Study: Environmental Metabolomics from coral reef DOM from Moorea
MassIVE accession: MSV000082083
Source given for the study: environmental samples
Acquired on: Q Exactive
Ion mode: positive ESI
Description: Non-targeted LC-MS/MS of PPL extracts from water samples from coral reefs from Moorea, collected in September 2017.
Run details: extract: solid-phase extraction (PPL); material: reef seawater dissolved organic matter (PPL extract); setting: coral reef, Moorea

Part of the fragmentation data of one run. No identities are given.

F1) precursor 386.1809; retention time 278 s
203.1069 = 18 | 217.1223 = 18 | 243.1382 = 15 | 245.1173 = 20 | 259.1330 = 30 | 273.1121 = 21 | 277.1434 = 20 | 287.1278 = 44 | 291.1229 = 25 | 305.1016 = 24 | 305.1381 = 64 | 309.1336 = 15 | 315.1224 = 26 | 323.1120 = 23 | 323.1491 = 32 | 333.0964 = 14 | 333.1333 = 73 | 333.1695 = 16 | 351.1066 = 33 | 351.1442 = 100 | 369.1164 = 18 | 369.1550 = 50

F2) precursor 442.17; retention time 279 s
255.1014 = 20 | 255.1384 = 20 | 269.1170 = 22 | 287.1277 = 23 | 301.1069 = 26 | 301.1433 = 23 | 315.1223 = 36 | 325.1434 = 21 | 329.1384 = 24 | 333.1330 = 26 | 343.1171 = 39 | 343.1545 = 40 | 347.1123 = 28 | 361.1281 = 66 | 361.1659 = 43 | 371.1505 = 25 | 379.1383 = 57 | 389.1219 = 56 | 389.1605 = 63 | 407.1330 = 100 | 407.1722 = 52 | 425.1383 = 61

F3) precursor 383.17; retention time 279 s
189.0911 = 57 | 203.1069 = 59 | 215.1071 = 60 | 217.1230 = 56 | 231.1020 = 71 | 241.1227 = 58 | 245.1174 = 64 | 259.1334 = 58 | 273.1124 = 67 | 283.1328 = 55 | 287.1279 = 60 | 301.1072 = 59 | 301.1434 = 90 | 319.1186 = 88 | 319.1545 = 76 | 329.1385 = 56 | 337.1279 = 54 | 347.1122 = 57 | 347.1497 = 100 | 348.1513 = 72 | 365.1239 = 68 | 365.1641 = 76

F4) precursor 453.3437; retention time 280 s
83.0857 = 2 | 100.1121 = 25 | 110.0600 = 1 | 111.0440 = 2 | 117.1387 = 1 | 127.0865 = 2 | 128.0706 = 3 | 139.0865 = 3 | 140.0705 = 1 | 182.1541 = 8 | 209.1650 = 27 | 210.1490 = 24 | 226.1916 = 9 | 227.1757 = 2 | 228.1595 = 2 | 308.2695 = 1 | 326.2800 = 5 | 335.2442 = 2 | 336.2281 = 10 | 417.3230 = 2 | 435.3332 = 34 | 453.3438 = 100

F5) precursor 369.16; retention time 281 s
109.0648 = 41 | 157.1010 = 38 | 177.0908 = 40 | 185.0963 = 37 | 199.1117 = 37 | 217.0864 = 42 | 217.1222 = 41 | 227.1069 = 37 | 231.1015 = 48 | 241.1225 = 37 | 245.1171 = 55 | 259.1326 = 53 | 273.1128 = 49 | 287.1279 = 73 | 291.1237 = 44 | 305.1384 = 71 | 315.1219 = 46 | 323.1504 = 37 | 333.1332 = 81 | 334.1332 = 48 | 351.1450 = 100 | 352.1428 = 57

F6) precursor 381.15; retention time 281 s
137.0598 = 39 | 157.1013 = 35 | 171.1169 = 34 | 173.0965 = 50 | 211.1124 = 42 | 215.1071 = 48 | 229.1223 = 47 | 243.1006 = 35 | 243.1376 = 37 | 257.1168 = 53 | 271.1331 = 55 | 275.1279 = 38 | 289.1450 = 34 | 299.1275 = 65 | 299.1638 = 35 | 303.1238 = 43 | 317.1391 = 75 | 335.1501 = 42 | 345.1338 = 75 | 349.1379 = 33 | 363.1457 = 100 | 364.1411 = 64

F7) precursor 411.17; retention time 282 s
173.0965 = 48 | 189.0911 = 50 | 227.1076 = 69 | 231.1016 = 57 | 241.1226 = 68 | 245.1162 = 48 | 255.1017 = 57 | 269.1174 = 54 | 283.1331 = 61 | 287.1278 = 72 | 301.1429 = 67 | 311.1278 = 48 | 315.1230 = 58 | 329.1385 = 100 | 333.1337 = 67 | 347.1499 = 94 | 357.1331 = 60 | 365.1635 = 49 | 375.1435 = 94 | 376.1438 = 78 | 393.1563 = 98 | 394.1493 = 63

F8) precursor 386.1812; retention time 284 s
89.0597 = 17 | 203.1069 = 15 | 217.1223 = 16 | 231.1012 = 15 | 241.1228 = 17 | 245.1172 = 22 | 259.1336 = 29 | 273.1131 = 18 | 277.1439 = 20 | 287.1284 = 43 | 291.1233 = 24 | 305.1023 = 17 | 305.1388 = 60 | 315.1231 = 23 | 323.1128 = 24 | 323.1497 = 35 | 333.1339 = 65 | 333.1705 = 17 | 351.1071 = 31 | 351.1451 = 100 | 369.1171 = 18 | 369.1554 = 50

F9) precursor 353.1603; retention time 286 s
145.1014 = 37 | 171.1169 = 38 | 173.0964 = 42 | 201.0909 = 46 | 203.1068 = 42 | 215.1068 = 49 | 229.1225 = 56 | 243.1017 = 46 | 243.1379 = 54 | 257.1166 = 38 | 261.1101 = 38 | 271.1329 = 76 | 275.1258 = 36 | 289.1074 = 49 | 289.1435 = 79 | 299.1275 = 37 | 307.1175 = 45 | 317.1387 = 82 | 335.1126 = 55 | 335.1514 = 90 | 336.1474 = 36 | 353.1604 = 100

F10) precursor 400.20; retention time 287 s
215.1068 = 24 | 259.1331 = 26 | 273.1123 = 29 | 273.1483 = 30 | 283.1329 = 23 | 287.1277 = 29 | 291.1228 = 36 | 301.1068 = 33 | 301.1432 = 55 | 305.1017 = 27 | 305.1381 = 30 | 319.1174 = 65 | 319.1541 = 69 | 329.1382 = 40 | 337.1282 = 59 | 337.1647 = 26 | 347.1120 = 46 | 347.1492 = 87 | 365.1226 = 100 | 365.1605 = 96 | 383.1336 = 53 | 383.1708 = 38

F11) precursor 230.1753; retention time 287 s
84.0809 = 2 | 112.1122 = 28 | 130.1228 = 33 | 174.1126 = 100 | 230.1748 = 36

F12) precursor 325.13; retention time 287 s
135.0804 = 42 | 145.1013 = 48 | 161.0963 = 40 | 173.0962 = 58 | 187.1121 = 50 | 191.1068 = 42 | 201.0908 = 60 | 203.1067 = 43 | 215.1070 = 64 | 219.1007 = 61 | 233.1168 = 57 | 243.1016 = 45 | 243.1381 = 43 | 261.1111 = 72 | 261.1502 = 41 | 279.1232 = 54 | 289.1072 = 48 | 289.1432 = 60 | 307.1181 = 70 | 307.1546 = 54 | 308.1516 = 49 | 325.1269 = 100

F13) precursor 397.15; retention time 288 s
109.0647 = 44 | 119.0856 = 44 | 157.1012 = 46 | 215.1068 = 46 | 227.1071 = 52 | 229.1223 = 50 | 231.1021 = 45 | 241.1229 = 47 | 245.1163 = 50 | 255.1014 = 44 | 269.1175 = 56 | 287.1279 = 64 | 315.1224 = 79 | 315.1589 = 59 | 319.1188 = 45 | 333.1337 = 88 | 343.1541 = 45 | 361.1283 = 80 | 361.1664 = 49 | 379.1348 = 100 | 379.1778 = 50 | 380.1336 = 47

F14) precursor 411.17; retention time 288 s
109.0649 = 51 | 145.1012 = 51 | 173.0962 = 60 | 189.0909 = 49 | 199.1118 = 49 | 215.1066 = 52 | 229.1225 = 48 | 241.1222 = 62 | 269.1170 = 60 | 283.1333 = 65 | 287.1282 = 67 | 301.1438 = 69 | 311.1275 = 52 | 315.1231 = 53 | 329.1384 = 90 | 333.1342 = 59 | 347.1496 = 89 | 357.1332 = 63 | 375.1447 = 100 | 376.1432 = 59 | 393.1566 = 98 | 394.1524 = 63

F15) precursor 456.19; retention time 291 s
283.1330 = 19 | 285.1483 = 21 | 301.1435 = 22 | 311.1280 = 28 | 315.1225 = 23 | 329.1380 = 31 | 333.1335 = 20 | 339.1592 = 19 | 343.1171 = 27 | 357.1332 = 51 | 357.1706 = 29 | 361.1285 = 26 | 375.1441 = 62 | 379.1375 = 19 | 385.1212 = 25 | 385.1711 = 26 | 393.1544 = 35 | 403.1373 = 57 | 403.1771 = 41 | 421.1469 = 100 | 439.1566 = 43 | 447.3476 = 26

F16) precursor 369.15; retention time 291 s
157.1012 = 44 | 173.0963 = 44 | 187.1120 = 44 | 199.1119 = 45 | 203.1069 = 52 | 217.0859 = 40 | 217.1219 = 42 | 227.1067 = 47 | 231.1021 = 42 | 241.1236 = 42 | 245.1173 = 65 | 259.1324 = 57 | 287.1279 = 66 | 291.1230 = 45 | 305.1384 = 90 | 315.1224 = 50 | 323.1503 = 41 | 333.1335 = 82 | 334.1340 = 50 | 351.1428 = 100 | 352.1429 = 56 | 369.1521 = 68

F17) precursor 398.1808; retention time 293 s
219.1256 = 18 | 229.1225 = 20 | 243.1381 = 16 | 253.1233 = 14 | 257.1176 = 19 | 271.1325 = 21 | 273.1489 = 16 | 275.1277 = 14 | 285.1123 = 16 | 289.1431 = 24 | 299.1275 = 36 | 303.1225 = 22 | 317.1384 = 55 | 327.1227 = 20 | 335.1118 = 16 | 335.1490 = 39 | 345.1333 = 59 | 345.1704 = 23 | 363.1064 = 17 | 363.1440 = 100 | 363.1815 = 22 | 381.1545 = 69

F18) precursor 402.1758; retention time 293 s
215.1072 = 24 | 243.1020 = 26 | 257.1173 = 24 | 261.1122 = 29 | 275.1278 = 32 | 289.1071 = 33 | 293.1382 = 34 | 303.1223 = 60 | 303.1588 = 23 | 307.1174 = 48 | 321.1332 = 83 | 325.1284 = 24 | 331.1173 = 31 | 331.1541 = 24 | 335.1124 = 32 | 339.1439 = 50 | 349.1280 = 84 | 349.1653 = 41 | 353.1235 = 31 | 367.1385 = 100 | 367.1767 = 32 | 385.1482 = 41

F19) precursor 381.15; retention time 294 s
171.1170 = 32 | 173.0959 = 31 | 183.1165 = 34 | 185.1324 = 53 | 187.1117 = 30 | 201.0910 = 29 | 211.1119 = 31 | 215.1068 = 35 | 229.1219 = 46 | 243.1378 = 32 | 257.1175 = 43 | 271.1329 = 48 | 289.1435 = 31 | 299.1279 = 47 | 303.1237 = 31 | 317.1392 = 75 | 335.1497 = 35 | 345.1337 = 57 | 345.1703 = 30 | 349.1366 = 31 | 363.1452 = 77 | 381.1545 = 100

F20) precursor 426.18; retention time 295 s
271.1331 = 21 | 285.1120 = 25 | 285.1483 = 20 | 299.1274 = 33 | 303.1225 = 21 | 313.1065 = 19 | 317.1388 = 27 | 327.1222 = 36 | 327.1591 = 35 | 331.1178 = 22 | 345.1332 = 70 | 345.1704 = 26 | 349.1287 = 21 | 355.1549 = 22 | 363.1435 = 61 | 373.1275 = 66 | 373.1660 = 46 | 391.1385 = 100 | 391.1769 = 48 | 408.1665 = 25 | 409.1444 = 71 | 409.1903 = 23

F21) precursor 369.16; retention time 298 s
109.0648 = 37 | 161.0960 = 39 | 171.1165 = 36 | 173.0964 = 37 | 199.1114 = 36 | 203.1064 = 38 | 213.1278 = 35 | 217.1217 = 36 | 227.1071 = 44 | 231.1378 = 41 | 241.1229 = 48 | 245.1173 = 52 | 259.1325 = 66 | 269.1174 = 35 | 273.1124 = 55 | 287.1278 = 74 | 291.1235 = 35 | 305.1384 = 82 | 333.1333 = 85 | 334.1336 = 38 | 351.1453 = 100 | 352.1442 = 52

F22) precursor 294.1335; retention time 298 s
87.0442 = 100 | 105.0547 = 36 | 111.0442 = 3 | 119.0854 = 2 | 138.0914 = 10 | 139.0389 = 6 | 150.0915 = 32 | 155.0704 = 33 | 173.0811 = 32 | 188.1056 = 3 | 191.0916 = 22 | 202.1223 = 6 | 216.1019 = 2 | 230.1176 = 9 | 234.1129 = 5 | 248.1278 = 8 | 249.1320 = 3 | 258.1125 = 33 | 259.1158 = 4 | 276.1230 = 56 | 276.1591 = 5 | 294.1344 = 65

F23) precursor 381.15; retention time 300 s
157.1012 = 35 | 173.0961 = 32 | 187.1119 = 30 | 215.1065 = 33 | 229.1219 = 41 | 243.1382 = 31 | 257.1167 = 44 | 271.1329 = 48 | 275.1279 = 32 | 289.1438 = 33 | 299.1276 = 54 | 299.1637 = 30 | 303.1234 = 35 | 315.0641 = 37 | 317.1388 = 70 | 335.1497 = 43 | 345.1336 = 46 | 345.1703 = 35 | 349.1373 = 33 | 363.1455 = 69 | 363.1830 = 29 | 381.1541 = 100

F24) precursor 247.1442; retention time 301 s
148.1121 = 3 | 159.1167 = 3 | 160.0760 = 2 | 173.0840 = 2 | 174.0916 = 16 | 174.1278 = 11 | 176.1072 = 4 | 176.1432 = 2 | 184.1124 = 3 | 187.1114 = 3 | 188.1071 = 3 | 200.0945 = 4 | 201.0774 = 3 | 202.0850 = 2 | 202.1228 = 100 | 204.1384 = 2 | 212.1071 = 9 | 215.1183 = 4 | 218.1052 = 3 | 229.1361 = 4 | 230.1177 = 30 | 247.1445 = 72

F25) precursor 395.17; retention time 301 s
109.0650 = 31 | 171.1168 = 30 | 215.1070 = 44 | 229.1227 = 38 | 243.1013 = 32 | 243.1382 = 31 | 257.1174 = 33 | 267.1379 = 35 | 271.1331 = 40 | 285.1123 = 32 | 285.1484 = 42 | 299.1288 = 30 | 313.1428 = 59 | 317.1399 = 33 | 331.1185 = 32 | 331.1543 = 73 | 341.1385 = 31 | 349.1662 = 30 | 359.1502 = 59 | 377.1221 = 35 | 377.1628 = 68 | 395.1712 = 100

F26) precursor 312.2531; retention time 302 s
138.1277 = 4 | 142.1227 = 3 | 168.1384 = 20 | 186.1489 = 100 | 276.2321 = 53 | 294.2425 = 47 | 312.2527 = 23

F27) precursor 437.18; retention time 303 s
93.0700 = 26 | 105.0696 = 27 | 107.0856 = 24 | 109.0650 = 29 | 133.1009 = 25 | 135.0806 = 27 | 145.1015 = 27 | 199.1115 = 28 | 253.1229 = 29 | 267.1381 = 26 | 295.1328 = 26 | 299.1274 = 30 | 313.1430 = 30 | 341.1393 = 32 | 355.1546 = 37 | 359.1493 = 26 | 373.1670 = 48 | 401.1611 = 45 | 402.1595 = 26 | 405.1627 = 32 | 419.1749 = 51 | 437.1851 = 100

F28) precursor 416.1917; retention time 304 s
271.1343 = 29 | 275.1292 = 35 | 285.1136 = 27 | 289.1086 = 30 | 289.1448 = 30 | 299.1290 = 27 | 303.1240 = 35 | 317.1401 = 58 | 321.1351 = 50 | 335.1133 = 38 | 335.1507 = 75 | 339.1460 = 27 | 345.1352 = 38 | 349.1305 = 37 | 353.1244 = 28 | 353.1616 = 43 | 363.1458 = 94 | 363.1830 = 26 | 367.1414 = 29 | 381.1175 = 34 | 381.1569 = 100 | 399.1692 = 34

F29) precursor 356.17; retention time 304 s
187.1115 = 14 | 215.1069 = 18 | 229.1225 = 24 | 231.1376 = 15 | 233.1173 = 14 | 243.1013 = 14 | 247.1331 = 17 | 257.1177 = 25 | 257.1537 = 14 | 261.1123 = 19 | 275.1278 = 52 | 275.1640 = 22 | 279.1225 = 14 | 293.1383 = 45 | 303.1223 = 48 | 303.1588 = 40 | 307.1181 = 14 | 321.1330 = 100 | 321.1696 = 32 | 338.1607 = 17 | 339.1439 = 70 | 339.1810 = 16

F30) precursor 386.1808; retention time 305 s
217.1224 = 18 | 241.1227 = 15 | 245.1173 = 24 | 259.1329 = 27 | 263.1276 = 14 | 273.1122 = 20 | 277.1432 = 22 | 287.1276 = 34 | 287.1631 = 14 | 291.1225 = 25 | 305.1379 = 63 | 309.1329 = 17 | 315.1222 = 19 | 315.1586 = 15 | 323.1490 = 40 | 333.1329 = 61 | 333.1698 = 27 | 337.1280 = 16 | 351.1069 = 17 | 351.1438 = 100 | 351.1813 = 17 | 369.1548 = 47

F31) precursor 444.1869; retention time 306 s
243.1018 = 26 | 257.1174 = 25 | 271.1330 = 23 | 285.1122 = 28 | 299.1271 = 25 | 303.1224 = 30 | 317.1382 = 34 | 327.1584 = 24 | 331.1178 = 42 | 345.1330 = 48 | 345.1703 = 36 | 349.1284 = 36 | 363.1443 = 71 | 373.1272 = 33 | 373.1656 = 30 | 377.1211 = 29 | 381.1543 = 41 | 391.1385 = 76 | 391.1764 = 37 | 395.1303 = 28 | 409.1465 = 100 | 427.1579 = 31

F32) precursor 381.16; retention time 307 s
145.1013 = 35 | 187.1117 = 38 | 201.0914 = 36 | 203.1063 = 35 | 211.1118 = 35 | 215.1072 = 36 | 229.1229 = 45 | 243.1382 = 44 | 257.1174 = 51 | 271.1328 = 48 | 275.1283 = 45 | 289.1434 = 48 | 299.1275 = 69 | 299.1638 = 37 | 303.1232 = 43 | 317.1389 = 80 | 335.1501 = 51 | 345.1335 = 69 | 345.1707 = 53 | 349.1370 = 36 | 363.1456 = 100 | 363.1833 = 39

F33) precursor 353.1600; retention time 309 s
115.0391 = 90 | 157.1015 = 51 | 159.1170 = 36 | 173.0963 = 41 | 187.1118 = 45 | 201.0909 = 37 | 201.1276 = 37 | 211.0758 = 43 | 215.1073 = 50 | 229.0867 = 40 | 229.1224 = 62 | 243.1380 = 49 | 247.1324 = 64 | 271.1332 = 69 | 275.1268 = 39 | 289.1434 = 85 | 307.1544 = 51 | 317.1386 = 81 | 335.1125 = 45 | 335.1503 = 96 | 336.1466 = 38 | 353.1606 = 100

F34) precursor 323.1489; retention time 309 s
145.1012 = 36 | 147.1170 = 32 | 157.1013 = 37 | 159.1170 = 34 | 161.0961 = 33 | 171.1169 = 32 | 173.0961 = 32 | 175.1117 = 41 | 199.1114 = 34 | 203.1065 = 34 | 217.1221 = 50 | 231.1376 = 37 | 241.1225 = 34 | 245.1167 = 39 | 259.1324 = 63 | 277.1445 = 46 | 287.1279 = 51 | 287.1641 = 38 | 291.1323 = 31 | 305.1393 = 78 | 305.1758 = 36 | 323.1503 = 100

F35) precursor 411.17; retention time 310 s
109.0648 = 46 | 119.0857 = 46 | 159.0804 = 47 | 199.1124 = 44 | 227.1077 = 47 | 229.1227 = 53 | 241.1223 = 62 | 245.1178 = 47 | 269.1180 = 63 | 283.1333 = 59 | 287.1290 = 61 | 301.1439 = 55 | 311.1283 = 48 | 315.1236 = 72 | 329.1395 = 63 | 333.1348 = 67 | 347.1506 = 88 | 365.1618 = 49 | 375.1416 = 88 | 376.1430 = 73 | 393.1532 = 100 | 394.1512 = 53

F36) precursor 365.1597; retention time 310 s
143.0856 = 21 | 152.0710 = 36 | 157.1013 = 25 | 161.0967 = 22 | 171.1169 = 26 | 199.1117 = 24 | 203.1068 = 21 | 213.1276 = 26 | 227.1071 = 24 | 241.1227 = 31 | 255.1381 = 31 | 259.1059 = 29 | 259.1338 = 27 | 273.1490 = 26 | 283.1331 = 36 | 287.1285 = 30 | 301.1438 = 64 | 319.1545 = 37 | 329.1385 = 44 | 333.1432 = 37 | 347.1502 = 65 | 365.1601 = 100

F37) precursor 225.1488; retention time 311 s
81.0701 = 4 | 85.0286 = 100 | 95.0856 = 6 | 99.0441 = 22 | 107.0856 = 14 | 109.0649 = 8 | 109.1013 = 4 | 119.0856 = 4 | 121.1013 = 11 | 123.0806 = 11 | 123.1169 = 61 | 125.0962 = 8 | 139.1117 = 5 | 149.0962 = 8 | 151.0755 = 10 | 165.0912 = 4 | 165.1275 = 5 | 167.1068 = 13 | 179.1066 = 4 | 183.1381 = 10 | 207.1381 = 88 | 225.1486 = 27

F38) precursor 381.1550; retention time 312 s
109.0650 = 34 | 173.0963 = 35 | 187.1118 = 30 | 215.1071 = 37 | 229.1223 = 46 | 243.1379 = 36 | 257.1167 = 43 | 271.1330 = 51 | 275.1279 = 32 | 285.1125 = 30 | 289.1436 = 31 | 299.1277 = 56 | 299.1639 = 34 | 303.1234 = 36 | 317.1387 = 71 | 317.1750 = 31 | 335.1499 = 46 | 345.1331 = 57 | 345.1711 = 47 | 363.1445 = 76 | 363.1839 = 40 | 381.1534 = 100

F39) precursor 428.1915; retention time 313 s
245.1175 = 18 | 259.1334 = 18 | 269.1176 = 21 | 287.1279 = 23 | 301.1433 = 31 | 305.1383 = 21 | 315.1225 = 26 | 319.1543 = 18 | 329.1382 = 45 | 333.1334 = 32 | 347.1490 = 62 | 351.1440 = 25 | 357.1329 = 25 | 357.1704 = 18 | 361.1289 = 18 | 365.1597 = 37 | 375.1441 = 70 | 375.1822 = 23 | 379.1395 = 21 | 393.1156 = 20 | 393.1543 = 100 | 411.1681 = 43

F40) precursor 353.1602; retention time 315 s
109.0649 = 35 | 119.0856 = 40 | 145.1014 = 39 | 161.0962 = 39 | 171.1167 = 43 | 173.0959 = 39 | 187.1117 = 40 | 189.0911 = 37 | 201.1277 = 39 | 215.1066 = 43 | 229.1222 = 56 | 243.1378 = 52 | 247.1330 = 39 | 261.1483 = 42 | 271.1329 = 62 | 275.1283 = 48 | 289.1434 = 80 | 307.1547 = 46 | 317.1385 = 86 | 335.1496 = 100 | 336.1471 = 55 | 353.1592 = 100

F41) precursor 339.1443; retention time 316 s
119.0856 = 44 | 133.1012 = 42 | 145.1013 = 41 | 157.1015 = 42 | 159.1169 = 50 | 173.0962 = 52 | 187.1117 = 59 | 201.1277 = 44 | 215.1072 = 65 | 229.1224 = 68 | 233.1171 = 43 | 243.1012 = 43 | 257.1168 = 54 | 261.1118 = 52 | 275.1288 = 100 | 293.1376 = 51 | 303.1233 = 50 | 303.1597 = 55 | 321.1350 = 79 | 321.1714 = 51 | 322.1685 = 41 | 339.1447 = 96

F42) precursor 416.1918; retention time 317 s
173.0964 = 23 | 257.1176 = 25 | 271.1331 = 30 | 275.1281 = 37 | 285.1122 = 25 | 289.1433 = 37 | 293.1383 = 29 | 303.1225 = 36 | 317.1384 = 57 | 321.1332 = 39 | 335.1119 = 26 | 335.1487 = 74 | 345.1334 = 36 | 345.1699 = 24 | 349.1286 = 34 | 353.1226 = 24 | 353.1597 = 42 | 363.1443 = 79 | 363.1812 = 25 | 367.1392 = 29 | 381.1544 = 100 | 399.1669 = 36

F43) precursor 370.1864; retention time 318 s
216.1751 = 51 | 229.1226 = 24 | 243.1380 = 22 | 257.1176 = 18 | 261.1129 = 15 | 261.1483 = 16 | 271.1332 = 30 | 275.1281 = 22 | 289.1081 = 23 | 289.1437 = 55 | 293.1385 = 15 | 299.1279 = 17 | 307.1178 = 26 | 307.1543 = 40 | 317.1389 = 62 | 317.1753 = 20 | 321.1343 = 14 | 335.1124 = 38 | 335.1495 = 100 | 335.1854 = 15 | 353.1230 = 31 | 353.1607 = 70

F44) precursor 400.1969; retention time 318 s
231.1020 = 19 | 241.1228 = 19 | 255.1381 = 19 | 259.1333 = 32 | 273.1131 = 24 | 273.1489 = 28 | 287.1282 = 30 | 291.1233 = 24 | 301.1436 = 48 | 305.1385 = 30 | 319.1176 = 30 | 319.1545 = 64 | 329.1385 = 33 | 337.1284 = 34 | 337.1651 = 32 | 347.1121 = 22 | 347.1497 = 78 | 351.1453 = 21 | 365.1226 = 47 | 365.1604 = 100 | 383.1331 = 28 | 383.1713 = 38

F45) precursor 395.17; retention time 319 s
157.1015 = 36 | 173.0961 = 32 | 187.1116 = 34 | 215.1069 = 38 | 225.1284 = 34 | 229.1223 = 37 | 243.1017 = 30 | 243.1387 = 36 | 267.1380 = 30 | 271.1331 = 51 | 285.1483 = 53 | 299.1278 = 35 | 303.1266 = 31 | 313.1432 = 56 | 317.1393 = 40 | 331.1541 = 65 | 349.1666 = 37 | 359.1493 = 66 | 377.1215 = 31 | 377.1610 = 81 | 378.1586 = 32 | 395.1715 = 100

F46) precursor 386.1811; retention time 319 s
231.1023 = 17 | 231.1377 = 17 | 245.1171 = 24 | 259.1332 = 22 | 273.1121 = 22 | 277.1434 = 23 | 287.1276 = 40 | 287.1638 = 16 | 291.1225 = 27 | 305.1381 = 62 | 305.1740 = 17 | 309.1327 = 18 | 315.1223 = 20 | 315.1591 = 19 | 319.1178 = 20 | 323.1489 = 41 | 333.1329 = 58 | 333.1696 = 31 | 337.1282 = 20 | 351.1438 = 100 | 351.1808 = 23 | 369.1543 = 49

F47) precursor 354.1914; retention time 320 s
173.0962 = 13 | 175.1119 = 14 | 187.1118 = 6 | 213.1273 = 8 | 231.1382 = 7 | 241.1222 = 7 | 255.1380 = 16 | 257.1534 = 10 | 259.1328 = 15 | 273.1482 = 18 | 275.1641 = 21 | 277.1432 = 6 | 283.1329 = 12 | 291.1227 = 6 | 291.1585 = 7 | 301.1427 = 25 | 319.1172 = 9 | 319.1537 = 29 | 336.1460 = 6 | 337.1286 = 10 | 337.1644 = 100 | 354.1937 = 12

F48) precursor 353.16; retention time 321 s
145.1014 = 36 | 159.0806 = 38 | 159.1169 = 36 | 161.0961 = 41 | 173.0960 = 35 | 187.1116 = 39 | 201.0907 = 39 | 201.1274 = 38 | 215.1071 = 44 | 229.1224 = 60 | 243.1016 = 38 | 243.1382 = 51 | 257.1176 = 43 | 271.1330 = 57 | 275.1281 = 51 | 289.1434 = 90 | 304.1179 = 35 | 307.1541 = 38 | 317.1386 = 79 | 335.1495 = 100 | 336.1478 = 42 | 353.1587 = 83

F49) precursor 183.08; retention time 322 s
95.0856 = 3 | 98.9842 = 100 | 109.0649 = 2 | 123.0804 = 5 | 127.0155 = 40 | 155.0469 = 13 | 165.0549 = 2 | 183.0787 = 2

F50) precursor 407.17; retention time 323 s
109.0648 = 24 | 157.1015 = 22 | 161.0966 = 22 | 173.0962 = 24 | 199.1113 = 24 | 211.1124 = 21 | 215.1062 = 22 | 227.1073 = 24 | 241.1224 = 26 | 255.1390 = 21 | 269.1547 = 22 | 283.1330 = 28 | 297.1486 = 29 | 315.1598 = 24 | 325.1437 = 32 | 329.1389 = 28 | 343.1177 = 21 | 343.1548 = 46 | 361.1659 = 31 | 371.1491 = 40 | 389.1595 = 66 | 407.1707 = 100

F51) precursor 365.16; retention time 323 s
145.1013 = 24 | 157.1013 = 24 | 171.1171 = 25 | 173.0965 = 22 | 199.1119 = 29 | 213.1272 = 28 | 215.1070 = 23 | 217.1226 = 22 | 227.1070 = 24 | 241.1220 = 32 | 255.1380 = 33 | 259.1333 = 31 | 269.1172 = 22 | 273.1487 = 27 | 283.1331 = 32 | 287.1284 = 34 | 301.1438 = 65 | 305.1394 = 25 | 319.1544 = 41 | 329.1383 = 42 | 347.1497 = 69 | 365.1594 = 100

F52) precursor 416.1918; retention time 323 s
215.1070 = 27 | 257.1170 = 29 | 271.1328 = 25 | 275.1277 = 33 | 285.1116 = 26 | 289.1070 = 27 | 289.1432 = 40 | 299.1276 = 26 | 303.1220 = 44 | 317.1381 = 56 | 321.1334 = 55 | 331.1172 = 25 | 335.1486 = 81 | 339.1437 = 26 | 345.1329 = 39 | 349.1276 = 40 | 353.1592 = 50 | 363.1436 = 82 | 363.1813 = 33 | 367.1387 = 46 | 381.1538 = 100 | 399.1666 = 35

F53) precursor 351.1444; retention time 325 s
157.1014 = 31 | 171.1168 = 35 | 185.0961 = 31 | 185.1326 = 26 | 187.1117 = 27 | 199.1120 = 35 | 213.1275 = 28 | 227.1071 = 40 | 241.1225 = 39 | 245.1165 = 39 | 259.1323 = 44 | 269.1521 = 29 | 273.1126 = 30 | 287.1279 = 55 | 287.1637 = 38 | 291.1236 = 30 | 305.1383 = 48 | 315.1224 = 33 | 315.1590 = 51 | 333.1336 = 61 | 333.1706 = 57 | 351.1433 = 100

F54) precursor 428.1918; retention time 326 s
255.1381 = 22 | 269.1172 = 22 | 273.1124 = 21 | 283.1325 = 25 | 287.1277 = 31 | 301.1432 = 37 | 305.1380 = 21 | 315.1225 = 33 | 319.1538 = 22 | 329.1383 = 46 | 329.1747 = 24 | 333.1332 = 30 | 347.1490 = 78 | 351.1440 = 25 | 357.1330 = 26 | 361.1288 = 21 | 365.1596 = 46 | 375.1436 = 74 | 375.1817 = 30 | 379.1388 = 28 | 393.1541 = 100 | 411.1652 = 47

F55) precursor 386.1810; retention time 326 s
207.0804 = 21 | 231.1018 = 17 | 245.1171 = 26 | 259.1328 = 29 | 273.1118 = 21 | 277.1429 = 23 | 287.1274 = 38 | 287.1632 = 17 | 291.1221 = 30 | 305.1375 = 57 | 305.1740 = 18 | 309.1321 = 19 | 315.1217 = 19 | 315.1579 = 18 | 319.1172 = 17 | 323.1482 = 49 | 333.1326 = 57 | 333.1694 = 31 | 337.1270 = 24 | 351.1435 = 100 | 351.1808 = 21 | 369.1536 = 54

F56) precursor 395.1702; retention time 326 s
83.0494 = 28 | 107.0856 = 30 | 109.0648 = 29 | 199.1118 = 27 | 201.0909 = 29 | 211.1122 = 30 | 215.1064 = 30 | 225.1270 = 30 | 229.1221 = 31 | 243.1383 = 29 | 257.1176 = 33 | 271.1326 = 43 | 285.1486 = 42 | 299.1277 = 37 | 303.1593 = 29 | 313.1430 = 52 | 317.1390 = 39 | 331.1542 = 75 | 349.1656 = 39 | 359.1493 = 52 | 377.1600 = 87 | 395.1696 = 100

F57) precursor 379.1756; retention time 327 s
157.1014 = 25 | 171.1166 = 27 | 173.0962 = 23 | 213.1276 = 27 | 227.1068 = 29 | 241.1233 = 23 | 255.1376 = 37 | 269.1537 = 32 | 273.1126 = 23 | 273.1478 = 25 | 287.1288 = 24 | 287.1644 = 26 | 297.1483 = 35 | 301.1443 = 29 | 315.1229 = 33 | 315.1589 = 56 | 333.1331 = 30 | 333.1710 = 28 | 343.1549 = 44 | 361.1279 = 36 | 361.1664 = 65 | 379.1771 = 100

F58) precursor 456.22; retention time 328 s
297.1445 = 24 | 315.1226 = 31 | 329.1378 = 40 | 329.1754 = 24 | 343.1169 = 25 | 343.1545 = 40 | 347.1486 = 27 | 357.1325 = 42 | 357.1702 = 47 | 361.1279 = 36 | 361.1664 = 24 | 375.1434 = 64 | 375.1815 = 37 | 379.1350 = 23 | 385.1682 = 36 | 393.1521 = 47 | 403.1369 = 50 | 403.1815 = 73 | 421.1406 = 100 | 421.1907 = 50 | 439.1514 = 35 | 447.3473 = 30

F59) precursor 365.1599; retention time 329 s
145.1015 = 25 | 157.1011 = 30 | 171.1169 = 24 | 173.0964 = 28 | 199.1117 = 25 | 213.1274 = 26 | 227.1069 = 25 | 241.1224 = 32 | 255.1373 = 33 | 259.1324 = 32 | 269.1174 = 24 | 273.1488 = 26 | 283.1329 = 36 | 287.1280 = 31 | 301.1437 = 64 | 319.1544 = 51 | 329.1382 = 47 | 329.1753 = 26 | 333.1403 = 26 | 347.1498 = 75 | 347.1874 = 27 | 365.1597 = 100

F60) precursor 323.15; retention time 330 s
107.0856 = 26 | 119.0857 = 26 | 157.1013 = 34 | 159.1170 = 32 | 161.0964 = 26 | 171.1170 = 32 | 173.0964 = 26 | 175.1120 = 29 | 185.0966 = 26 | 199.1122 = 30 | 203.1066 = 37 | 217.1222 = 37 | 231.1378 = 34 | 241.1224 = 27 | 245.1174 = 33 | 259.1334 = 67 | 277.1438 = 48 | 287.1279 = 43 | 287.1639 = 31 | 305.1389 = 73 | 305.1759 = 35 | 323.1495 = 100
